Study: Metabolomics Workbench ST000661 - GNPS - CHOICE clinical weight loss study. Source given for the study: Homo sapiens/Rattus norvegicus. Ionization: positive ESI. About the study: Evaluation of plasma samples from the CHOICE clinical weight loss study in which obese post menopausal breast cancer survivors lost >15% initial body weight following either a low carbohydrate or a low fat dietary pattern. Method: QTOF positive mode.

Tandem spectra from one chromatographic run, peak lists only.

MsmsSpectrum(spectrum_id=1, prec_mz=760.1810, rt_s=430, mz_values=[125.000, 184.075, 492.346], intensity_values=[5, 100, 9])

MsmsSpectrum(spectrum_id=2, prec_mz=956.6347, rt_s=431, mz_values=[184.073, 762.603, 956.633], intensity_values=[11, 100, 25])

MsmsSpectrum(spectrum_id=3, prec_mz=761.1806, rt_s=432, mz_values=[184.073, 185.073, 445.210, 492.343, 493.355, 579.537, 580.546, 580.559, 715.471, 739.534], intensity_values=[100, 5, 17, 17, 12, 9, 17, 10, 23, 7])

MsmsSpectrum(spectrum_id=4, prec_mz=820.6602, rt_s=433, mz_values=[184.074, 760.507, 761.534, 762.604], intensity_values=[26, 3, 3, 100])

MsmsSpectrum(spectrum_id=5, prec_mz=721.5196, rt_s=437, mz_values=[579.536, 580.540], intensity_values=[11, 100])

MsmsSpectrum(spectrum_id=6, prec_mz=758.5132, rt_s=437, mz_values=[161.964, 184.073, 327.297, 445.195, 446.234, 488.241, 715.458, 715.493, 756.181, 758.506], intensity_values=[3, 57, 3, 3, 4, 4, 12, 5, 3, 100])

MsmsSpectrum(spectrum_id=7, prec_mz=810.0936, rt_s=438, mz_values=[86.099, 184.073, 185.076, 615.990, 616.173, 616.220, 626.568, 750.599, 784.604, 791.629], intensity_values=[3, 60, 7, 7, 100, 12, 10, 13, 18, 3])

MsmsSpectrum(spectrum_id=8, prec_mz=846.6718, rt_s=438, mz_values=[184.073, 549.494, 601.517, 661.619, 788.621], intensity_values=[18, 2, 2, 7, 100])

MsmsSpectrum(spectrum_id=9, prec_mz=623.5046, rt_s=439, mz_values=[215.141, 271.207, 337.276, 361.099, 417.164, 494.208, 511.204, 567.274, 606.325, 623.511], intensity_values=[6, 9, 11, 13, 9, 5, 5, 20, 6, 100])

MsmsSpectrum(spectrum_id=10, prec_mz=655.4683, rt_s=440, mz_values=[81.073, 161.132, 227.210, 227.225, 461.284, 655.470], intensity_values=[3, 1, 3, 2, 3, 100])

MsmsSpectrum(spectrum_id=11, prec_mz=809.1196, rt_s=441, mz_values=[184.077, 185.081, 615.188, 615.203, 625.580, 627.547, 749.574, 774.583, 784.592, 809.129], intensity_values=[100, 26, 37, 20, 41, 27, 34, 30, 46, 39])

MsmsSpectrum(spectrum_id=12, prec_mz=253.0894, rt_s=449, mz_values=[59.064, 88.939, 114.954, 116.969, 134.978, 195.036, 253.089], intensity_values=[46, 2, 3, 77, 6, 100, 8])

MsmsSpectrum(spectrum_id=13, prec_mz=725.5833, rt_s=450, mz_values=[59.064, 59.071, 531.283, 666.498, 689.513, 707.631, 725.591], intensity_values=[10, 3, 15, 26, 26, 18, 100])

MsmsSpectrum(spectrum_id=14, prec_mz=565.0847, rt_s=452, mz_values=[116.970, 195.036, 268.952, 310.996, 329.009, 353.047, 371.055, 565.086], intensity_values=[5, 30, 3, 6, 15, 2, 100, 7])

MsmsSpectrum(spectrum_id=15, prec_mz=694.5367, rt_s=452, mz_values=[390.304, 392.324, 397.300, 407.251, 575.507, 575.522, 579.537], intensity_values=[6, 4, 4, 4, 2, 12, 100])

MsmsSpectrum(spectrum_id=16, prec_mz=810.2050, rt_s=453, mz_values=[557.174, 616.180, 810.207], intensity_values=[4, 96, 100])

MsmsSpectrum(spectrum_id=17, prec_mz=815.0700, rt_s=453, mz_values=[184.073, 324.907, 427.011, 445.021, 603.030, 616.188, 621.040, 748.611, 797.065, 815.076], intensity_values=[20, 4, 55, 3, 100, 6, 89, 2, 72, 40])

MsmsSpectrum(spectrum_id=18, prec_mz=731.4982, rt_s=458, mz_values=[69.050, 184.071, 339.301, 340.287, 340.294, 392.296, 551.344, 590.546, 590.567, 731.491], intensity_values=[14, 4, 3, 6, 10, 4, 6, 5, 8, 100])

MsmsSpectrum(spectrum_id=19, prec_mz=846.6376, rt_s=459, mz_values=[184.074, 549.503, 641.581, 661.611, 663.574, 787.569, 787.676, 788.626, 788.676, 846.640], intensity_values=[15, 1, 1, 3, 3, 11, 3, 4, 24, 100])

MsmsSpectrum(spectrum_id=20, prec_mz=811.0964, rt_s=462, mz_values=[184.074, 617.184, 626.590, 626.614, 627.588, 750.578, 751.585, 790.632, 791.634, 808.105], intensity_values=[67, 31, 8, 4, 63, 5, 100, 18, 3, 14])

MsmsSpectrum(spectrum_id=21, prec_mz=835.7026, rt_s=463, mz_values=[184.073, 652.603, 776.596, 833.019], intensity_values=[2, 54, 100, 5])

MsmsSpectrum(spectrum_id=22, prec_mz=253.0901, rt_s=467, mz_values=[59.064, 88.939, 114.953, 116.969, 134.979, 152.990, 195.036, 253.091], intensity_values=[44, 3, 5, 78, 7, 3, 100, 10])

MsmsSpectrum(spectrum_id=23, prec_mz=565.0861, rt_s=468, mz_values=[116.968, 195.036, 268.951, 310.997, 329.010, 353.046, 369.898, 371.054, 565.082], intensity_values=[3, 23, 2, 6, 15, 2, 2, 100, 7])

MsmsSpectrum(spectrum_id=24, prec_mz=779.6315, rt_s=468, mz_values=[59.063, 59.070, 209.013, 474.335, 578.527, 601.607, 655.628, 744.608, 744.631, 779.638], intensity_values=[5, 3, 1, 3, 3, 3, 3, 1, 14, 100])

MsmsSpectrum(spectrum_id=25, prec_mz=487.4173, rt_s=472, mz_values=[151.075, 165.091, 177.091, 203.105, 263.162, 399.324, 427.011, 427.360, 445.362, 487.415], intensity_values=[19, 28, 19, 29, 17, 17, 35, 58, 21, 100])

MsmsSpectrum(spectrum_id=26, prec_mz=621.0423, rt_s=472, mz_values=[232.980, 313.268, 324.908, 427.014, 427.040, 445.021, 523.838, 561.007, 603.032, 621.045], intensity_values=[11, 4, 16, 70, 14, 8, 13, 6, 38, 100])

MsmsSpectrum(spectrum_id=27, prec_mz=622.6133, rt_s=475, mz_values=[250.249, 264.269, 301.173, 574.591, 586.577, 586.601, 586.615, 604.608, 605.638, 622.604], intensity_values=[5, 66, 4, 3, 5, 10, 4, 100, 11, 32])

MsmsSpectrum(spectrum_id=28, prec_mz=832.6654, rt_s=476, mz_values=[184.074, 185.076, 341.301, 387.291, 526.330, 627.540, 649.514, 773.511, 815.671, 832.669], intensity_values=[7, 1, 1, 1, 1, 3, 14, 12, 1, 100])

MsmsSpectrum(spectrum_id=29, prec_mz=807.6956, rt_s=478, mz_values=[184.074, 387.289, 388.294, 420.324, 421.326, 600.613, 624.629, 666.592, 748.621, 807.694], intensity_values=[3, 6, 5, 3, 3, 1, 9, 3, 22, 100])

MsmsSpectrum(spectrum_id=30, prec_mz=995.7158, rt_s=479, mz_values=[184.073, 801.687, 995.717], intensity_values=[13, 100, 39])

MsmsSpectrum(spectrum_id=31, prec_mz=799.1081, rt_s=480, mz_values=[217.018, 264.267, 393.049, 411.048, 587.057, 605.077, 693.542, 781.079, 781.114, 799.115], intensity_values=[52, 3, 4, 100, 20, 28, 2, 5, 3, 11])

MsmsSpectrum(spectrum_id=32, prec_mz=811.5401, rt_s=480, mz_values=[184.074, 185.078, 217.019, 616.184, 617.177, 617.514, 631.623, 793.681, 811.540], intensity_values=[45, 7, 41, 3, 12, 100, 4, 12, 27])

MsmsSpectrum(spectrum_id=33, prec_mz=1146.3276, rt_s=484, mz_values=[281.053, 341.019, 355.072, 371.102, 429.091, 445.123, 503.108, 852.687, 1111.297, 1146.335], intensity_values=[2, 3, 9, 10, 11, 8, 4, 2, 12, 100])

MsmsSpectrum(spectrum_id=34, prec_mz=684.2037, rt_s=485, mz_values=[147.065, 221.083, 267.000, 281.049, 295.105, 341.018, 355.071, 429.092, 489.996, 684.208], intensity_values=[3, 5, 4, 4, 2, 20, 15, 26, 2, 100])

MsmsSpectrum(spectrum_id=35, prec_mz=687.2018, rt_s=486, mz_values=[281.044, 341.030, 342.018, 343.023, 432.089, 433.025, 492.948, 627.038, 669.067, 687.206], intensity_values=[5, 6, 8, 9, 12, 5, 14, 13, 5, 100])

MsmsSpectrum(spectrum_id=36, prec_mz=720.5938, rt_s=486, mz_values=[161.132, 334.243, 352.253, 369.355, 579.537, 605.544, 685.565, 702.590, 703.580, 720.594], intensity_values=[1, 2, 2, 19, 23, 2, 2, 2, 2, 100])

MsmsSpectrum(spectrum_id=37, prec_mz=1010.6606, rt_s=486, mz_values=[184.074, 815.676, 815.711, 816.710, 950.607, 950.638, 1010.668], intensity_values=[13, 2, 7, 75, 3, 2, 100])

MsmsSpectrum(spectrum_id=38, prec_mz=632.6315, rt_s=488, mz_values=[217.021, 252.268, 264.267, 282.280, 368.397, 602.628, 614.626, 623.355, 630.642, 632.635], intensity_values=[2, 2, 31, 4, 4, 4, 11, 3, 2, 100])

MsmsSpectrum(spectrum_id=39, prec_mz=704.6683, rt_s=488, mz_values=[59.062, 184.074, 317.220, 335.231, 336.222, 369.355, 370.359, 407.323, 599.508, 704.666], intensity_values=[12, 21, 11, 15, 6, 20, 29, 16, 8, 100])

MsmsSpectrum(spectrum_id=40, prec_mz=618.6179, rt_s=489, mz_values=[250.249, 252.270, 264.270, 282.278, 314.302, 598.743, 600.609, 618.626], intensity_values=[1, 5, 43, 7, 2, 2, 7, 100])

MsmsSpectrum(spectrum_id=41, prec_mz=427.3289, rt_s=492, mz_values=[118.922, 162.948, 185.116, 222.019, 264.271, 295.204, 412.328, 418.327, 427.330], intensity_values=[1, 15, 7, 6, 13, 2, 2, 22, 100])

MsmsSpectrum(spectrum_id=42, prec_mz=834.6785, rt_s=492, mz_values=[184.074, 392.390, 518.864, 614.625, 632.636, 693.616, 794.565, 805.144, 832.028, 834.679], intensity_values=[4, 1, 2, 4, 7, 1, 1, 6, 1, 100])

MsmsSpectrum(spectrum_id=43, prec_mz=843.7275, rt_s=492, mz_values=[124.999, 184.074, 185.076, 186.077, 614.637, 633.633, 825.710, 834.666, 840.997, 843.725], intensity_values=[1, 20, 4, 1, 1, 2, 1, 2, 1, 100])

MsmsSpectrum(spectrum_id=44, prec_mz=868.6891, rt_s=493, mz_values=[184.073, 522.379, 669.611, 683.600, 810.609, 810.652, 837.672, 838.678, 848.337, 868.682], intensity_values=[20, 2, 7, 4, 48, 3, 2, 20, 2, 100])

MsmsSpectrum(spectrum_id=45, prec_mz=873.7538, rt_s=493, mz_values=[184.074, 815.704, 873.764], intensity_values=[19, 100, 18])

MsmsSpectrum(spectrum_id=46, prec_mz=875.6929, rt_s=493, mz_values=[184.074, 576.508, 602.523, 778.614, 816.135, 816.713, 817.710, 837.685, 845.670, 845.711], intensity_values=[22, 21, 22, 25, 11, 16, 100, 53, 41, 12])

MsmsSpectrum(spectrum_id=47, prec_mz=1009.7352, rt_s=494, mz_values=[184.074, 815.704, 1009.735], intensity_values=[14, 100, 25])

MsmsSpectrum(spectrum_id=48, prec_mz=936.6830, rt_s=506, mz_values=[578.515, 602.540, 656.520, 668.628, 742.576, 792.630, 792.660, 851.705, 918.708, 936.683], intensity_values=[2, 2, 2, 8, 5, 16, 3, 73, 2, 100])

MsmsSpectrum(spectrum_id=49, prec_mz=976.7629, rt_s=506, mz_values=[337.277, 555.407, 623.504, 625.520, 637.487, 661.484, 782.581, 923.717, 941.727, 976.763], intensity_values=[3, 1, 17, 1, 8, 3, 1, 4, 10, 100])

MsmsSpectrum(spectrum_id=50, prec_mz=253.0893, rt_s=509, mz_values=[59.064, 88.938, 114.952, 116.969, 134.978, 195.036, 253.089], intensity_values=[46, 3, 3, 82, 7, 100, 7])

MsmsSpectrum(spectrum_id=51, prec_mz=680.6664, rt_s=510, mz_values=[369.354, 383.318, 383.344, 407.316, 495.271, 551.327, 575.507, 607.402, 663.456, 680.673], intensity_values=[16, 49, 14, 100, 21, 24, 88, 19, 42, 78])

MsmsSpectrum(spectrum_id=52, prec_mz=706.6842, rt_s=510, mz_values=[59.064, 369.349, 369.367, 370.359, 377.275, 630.624, 647.543, 706.684], intensity_values=[13, 8, 1, 15, 3, 6, 4, 100])

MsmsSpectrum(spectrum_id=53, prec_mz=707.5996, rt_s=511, mz_values=[165.092, 177.087, 203.104, 409.330, 427.360, 427.379, 429.378, 441.304, 445.367, 707.601], intensity_values=[19, 4, 9, 3, 27, 4, 7, 6, 9, 100])

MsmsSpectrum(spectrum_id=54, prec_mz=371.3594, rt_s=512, mz_values=[116.969, 161.132, 184.857, 195.037, 268.951, 311.000, 329.009, 353.046, 355.074, 371.359], intensity_values=[57, 6, 9, 100, 16, 12, 34, 13, 4, 71])

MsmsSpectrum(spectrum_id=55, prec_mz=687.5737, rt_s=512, mz_values=[135.117, 147.116, 161.132, 301.218, 319.227, 369.353, 517.481, 557.509, 669.563, 687.575], intensity_values=[2, 2, 2, 2, 14, 57, 2, 3, 7, 100])

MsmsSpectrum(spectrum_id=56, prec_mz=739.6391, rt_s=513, mz_values=[59.064, 59.070, 59.077, 147.121, 359.218, 369.359, 370.359, 556.507, 737.312, 739.632], intensity_values=[7, 6, 1, 3, 3, 13, 18, 5, 2, 100])

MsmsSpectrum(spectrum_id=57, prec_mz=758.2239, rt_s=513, mz_values=[147.066, 207.030, 221.084, 281.052, 341.019, 355.071, 415.039, 429.092, 503.109, 758.226], intensity_values=[2, 1, 3, 16, 8, 6, 5, 9, 13, 100])

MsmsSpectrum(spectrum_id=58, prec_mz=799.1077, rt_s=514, mz_values=[217.018, 393.035, 411.047, 587.055, 605.076, 781.084, 799.108], intensity_values=[52, 3, 100, 28, 33, 15, 18])

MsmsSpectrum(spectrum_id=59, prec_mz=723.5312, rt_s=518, mz_values=[161.131, 319.228, 355.189, 369.352, 370.356, 663.456, 670.573, 688.579, 706.512, 723.535], intensity_values=[1, 2, 12, 20, 24, 2, 2, 3, 2, 100])

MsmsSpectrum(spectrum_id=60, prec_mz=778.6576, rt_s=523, mz_values=[182.084, 193.021, 221.048, 473.330, 725.611, 743.622, 760.695, 760.762, 761.641, 778.656], intensity_values=[6, 5, 20, 28, 10, 69, 5, 13, 9, 100])

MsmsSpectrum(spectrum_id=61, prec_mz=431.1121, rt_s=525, mz_values=[116.969, 134.979, 195.035, 237.083, 431.115], intensity_values=[19, 3, 75, 100, 7])

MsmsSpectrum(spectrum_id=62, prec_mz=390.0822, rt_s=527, mz_values=[114.955, 116.968, 117.972, 134.979, 135.981, 152.987, 153.992, 195.036, 196.039, 372.059], intensity_values=[3, 45, 16, 6, 3, 3, 2, 100, 95, 37])

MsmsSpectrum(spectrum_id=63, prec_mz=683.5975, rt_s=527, mz_values=[165.091, 203.109, 383.316, 384.329, 427.362, 445.373, 579.531, 665.666, 665.700, 683.603], intensity_values=[17, 8, 5, 9, 42, 33, 6, 55, 5, 100])

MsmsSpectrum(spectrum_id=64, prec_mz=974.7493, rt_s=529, mz_values=[623.505, 653.480, 780.606, 889.636, 938.741, 939.708, 956.748, 957.708, 971.704, 974.745], intensity_values=[12, 8, 2, 3, 2, 13, 3, 2, 2, 100])

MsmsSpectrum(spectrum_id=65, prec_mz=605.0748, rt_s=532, mz_values=[217.018, 411.047, 587.023, 587.058, 605.066], intensity_values=[100, 95, 2, 13, 16])

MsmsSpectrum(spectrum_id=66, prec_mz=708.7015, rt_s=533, mz_values=[59.063, 409.330, 409.359, 491.418, 575.501, 603.532, 632.643, 650.637, 672.628, 708.700], intensity_values=[14, 3, 1, 1, 2, 4, 3, 1, 10, 100])

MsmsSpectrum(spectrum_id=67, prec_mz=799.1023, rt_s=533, mz_values=[217.019, 393.037, 409.772, 411.048, 587.059, 605.079, 781.088, 799.105], intensity_values=[57, 3, 3, 100, 14, 31, 4, 16])

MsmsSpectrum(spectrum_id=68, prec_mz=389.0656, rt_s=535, mz_values=[116.969, 134.979, 152.990, 195.037, 371.056, 389.067], intensity_values=[34, 5, 3, 100, 16, 5])

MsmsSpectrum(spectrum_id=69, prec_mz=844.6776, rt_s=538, mz_values=[184.074, 195.036, 547.475, 599.486, 599.509, 601.531, 659.598, 826.615, 827.723, 844.671], intensity_values=[29, 95, 80, 6, 46, 13, 14, 9, 14, 100])

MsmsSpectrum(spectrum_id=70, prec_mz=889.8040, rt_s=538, mz_values=[591.518, 597.495, 603.551, 632.486, 633.506, 854.723, 854.745, 871.729, 871.768, 889.813], intensity_values=[15, 22, 30, 33, 48, 17, 66, 25, 18, 100])

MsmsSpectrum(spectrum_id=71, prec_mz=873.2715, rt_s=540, mz_values=[59.063, 263.238, 573.480, 573.509, 575.503, 599.505, 601.515, 855.744, 856.737, 873.272], intensity_values=[7, 3, 5, 3, 43, 33, 6, 4, 3, 100])

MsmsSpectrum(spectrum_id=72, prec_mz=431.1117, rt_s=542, mz_values=[116.968, 134.979, 195.036, 237.084, 431.117], intensity_values=[18, 4, 58, 100, 8])

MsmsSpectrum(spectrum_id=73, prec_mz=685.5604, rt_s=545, mz_values=[411.346, 411.359, 412.351, 430.087, 440.384, 467.409, 468.412, 495.442, 496.442, 524.491], intensity_values=[14, 14, 70, 14, 27, 72, 83, 15, 100, 16])

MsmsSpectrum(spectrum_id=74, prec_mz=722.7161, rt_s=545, mz_values=[59.063, 369.352, 425.350, 452.227, 581.555, 646.655, 663.435, 704.715, 705.510, 722.719], intensity_values=[12, 5, 2, 2, 3, 3, 2, 5, 7, 100])

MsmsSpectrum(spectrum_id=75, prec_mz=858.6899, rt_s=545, mz_values=[184.073, 195.036, 675.525, 712.450, 758.489, 770.511, 793.565, 840.592, 853.730, 853.761], intensity_values=[74, 100, 9, 15, 13, 8, 8, 16, 18, 12])

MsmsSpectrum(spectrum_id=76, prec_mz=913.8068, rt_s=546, mz_values=[575.510, 576.510, 576.547, 590.494, 600.514, 615.501, 878.742, 893.727, 895.750, 896.723], intensity_values=[52, 95, 10, 13, 14, 15, 100, 11, 16, 12])

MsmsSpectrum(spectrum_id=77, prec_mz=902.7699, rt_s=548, mz_values=[575.506, 601.520, 602.524, 603.536, 604.537, 605.550, 867.754, 885.791], intensity_values=[4, 23, 13, 100, 8, 21, 3, 8])

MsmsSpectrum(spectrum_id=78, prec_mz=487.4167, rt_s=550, mz_values=[151.075, 165.091, 203.107, 232.982, 324.907, 427.014, 427.358, 445.360, 445.382, 487.424], intensity_values=[21, 50, 48, 24, 42, 100, 94, 35, 39, 39])

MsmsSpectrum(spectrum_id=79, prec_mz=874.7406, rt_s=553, mz_values=[195.035, 263.238, 575.504, 576.508, 577.520, 600.508, 601.520, 603.533, 839.747, 857.755], intensity_values=[3, 3, 100, 7, 82, 4, 93, 9, 4, 16])

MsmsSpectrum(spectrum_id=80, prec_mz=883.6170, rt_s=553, mz_values=[116.967, 184.075, 195.036, 575.504, 576.514, 577.518, 600.516, 601.520, 823.436, 883.616], intensity_values=[5, 4, 97, 16, 5, 11, 5, 17, 3, 100])

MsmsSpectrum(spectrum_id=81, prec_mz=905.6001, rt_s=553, mz_values=[195.036, 217.015, 343.226, 606.552, 711.570, 891.715, 905.602], intensity_values=[3, 5, 2, 3, 100, 7, 39])

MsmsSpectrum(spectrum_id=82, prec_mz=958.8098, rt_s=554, mz_values=[577.520, 603.543, 605.545, 641.513, 667.543, 685.540, 905.760, 923.787, 941.704, 958.802], intensity_values=[13, 5, 8, 6, 4, 3, 6, 6, 4, 100])

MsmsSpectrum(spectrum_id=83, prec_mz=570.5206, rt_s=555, mz_values=[142.159, 165.092, 191.104, 205.123, 227.199, 429.378, 445.018, 552.396, 570.528], intensity_values=[15, 59, 3, 7, 7, 19, 5, 9, 100])

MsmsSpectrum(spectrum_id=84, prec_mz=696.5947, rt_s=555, mz_values=[161.131, 219.212, 243.211, 293.213, 311.225, 327.247, 369.352, 581.549, 661.614, 696.600], intensity_values=[3, 3, 3, 7, 11, 3, 100, 6, 5, 76])

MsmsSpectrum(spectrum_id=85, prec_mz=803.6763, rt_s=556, mz_values=[221.049, 431.282, 461.299, 473.331, 701.579, 725.618, 743.479, 743.628, 785.676, 803.678], intensity_values=[14, 10, 5, 13, 9, 10, 6, 79, 42, 100])

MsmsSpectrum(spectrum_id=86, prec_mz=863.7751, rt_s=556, mz_values=[564.507, 575.518, 576.505, 578.527, 589.482, 590.492, 590.520, 604.548, 846.725, 863.771], intensity_values=[5, 5, 5, 6, 7, 11, 6, 6, 4, 100])

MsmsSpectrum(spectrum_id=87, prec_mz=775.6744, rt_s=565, mz_values=[59.063, 88.078, 184.075, 221.048, 263.248, 389.179, 445.206, 677.563, 715.468, 775.670], intensity_values=[9, 1, 1, 1, 1, 1, 8, 3, 15, 100])

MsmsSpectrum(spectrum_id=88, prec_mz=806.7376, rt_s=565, mz_values=[184.073, 264.269, 502.505, 509.453, 547.487, 577.524, 746.632, 771.648, 788.670, 806.738], intensity_values=[24, 15, 13, 3, 3, 3, 7, 5, 5, 100])

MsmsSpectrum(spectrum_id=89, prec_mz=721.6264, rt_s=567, mz_values=[59.064, 184.072, 451.224, 580.544, 606.554, 721.624], intensity_values=[7, 4, 5, 10, 9, 100])

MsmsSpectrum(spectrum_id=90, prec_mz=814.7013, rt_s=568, mz_values=[184.073, 197.081, 198.086, 517.426, 519.440, 597.489, 599.503, 779.626, 796.542, 797.646], intensity_values=[20, 54, 21, 57, 57, 34, 39, 13, 15, 100])

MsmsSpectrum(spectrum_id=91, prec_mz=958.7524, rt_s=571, mz_values=[203.177, 361.273, 605.552, 623.509, 637.488, 647.506, 671.507, 923.672, 923.769, 941.727], intensity_values=[6, 10, 7, 26, 25, 100, 8, 6, 13, 26])

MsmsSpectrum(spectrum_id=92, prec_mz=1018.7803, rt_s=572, mz_values=[100.114, 195.036, 623.492, 933.643, 958.575, 958.691, 958.761, 959.777, 965.718, 1000.841], intensity_values=[18, 100, 36, 35, 27, 36, 36, 27, 72, 28])

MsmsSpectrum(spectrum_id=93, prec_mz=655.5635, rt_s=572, mz_values=[151.076, 165.091, 189.093, 203.109, 205.118, 231.140, 427.361, 445.369, 599.265, 655.565], intensity_values=[4, 11, 7, 11, 5, 5, 32, 46, 8, 100])

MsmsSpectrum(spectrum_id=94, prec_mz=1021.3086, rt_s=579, mz_values=[59.071, 510.805, 633.169, 826.981, 827.012, 961.492, 985.122, 1003.103, 1003.251, 1021.321], intensity_values=[5, 4, 24, 7, 5, 10, 2, 17, 2, 100])

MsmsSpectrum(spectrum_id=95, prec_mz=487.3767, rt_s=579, mz_values=[151.077, 165.089, 203.106, 232.983, 324.910, 427.017, 427.087, 427.358, 445.371, 487.375], intensity_values=[19, 18, 34, 42, 42, 100, 26, 66, 87, 73])

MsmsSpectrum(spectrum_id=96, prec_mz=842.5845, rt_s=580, mz_values=[184.074, 371.104, 445.113, 545.454, 547.473, 599.502, 808.578, 824.582, 825.699, 842.593], intensity_values=[31, 6, 6, 39, 8, 21, 10, 48, 14, 100])

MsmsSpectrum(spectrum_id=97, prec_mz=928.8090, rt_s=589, mz_values=[601.524, 629.552, 631.562, 740.588, 770.610, 772.625, 863.594, 882.719, 911.808, 925.834], intensity_values=[54, 100, 62, 30, 28, 31, 38, 31, 53, 25])

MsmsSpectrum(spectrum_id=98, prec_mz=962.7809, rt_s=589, mz_values=[339.290, 615.500, 623.506, 625.521, 641.514, 647.503, 649.520, 651.539, 945.757, 962.788], intensity_values=[3, 6, 1, 20, 3, 1, 10, 35, 11, 100])

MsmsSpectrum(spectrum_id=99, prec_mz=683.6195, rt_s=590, mz_values=[165.091, 177.090, 191.107, 203.110, 205.119, 231.134, 370.359, 427.356, 445.367, 579.548], intensity_values=[22, 11, 8, 8, 10, 11, 8, 71, 100, 5])

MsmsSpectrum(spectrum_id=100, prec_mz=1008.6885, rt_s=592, mz_values=[850.697, 923.714, 923.774, 926.729, 948.728, 997.692, 997.727, 1008.699], intensity_values=[2, 71, 3, 2, 2, 2, 5, 100])
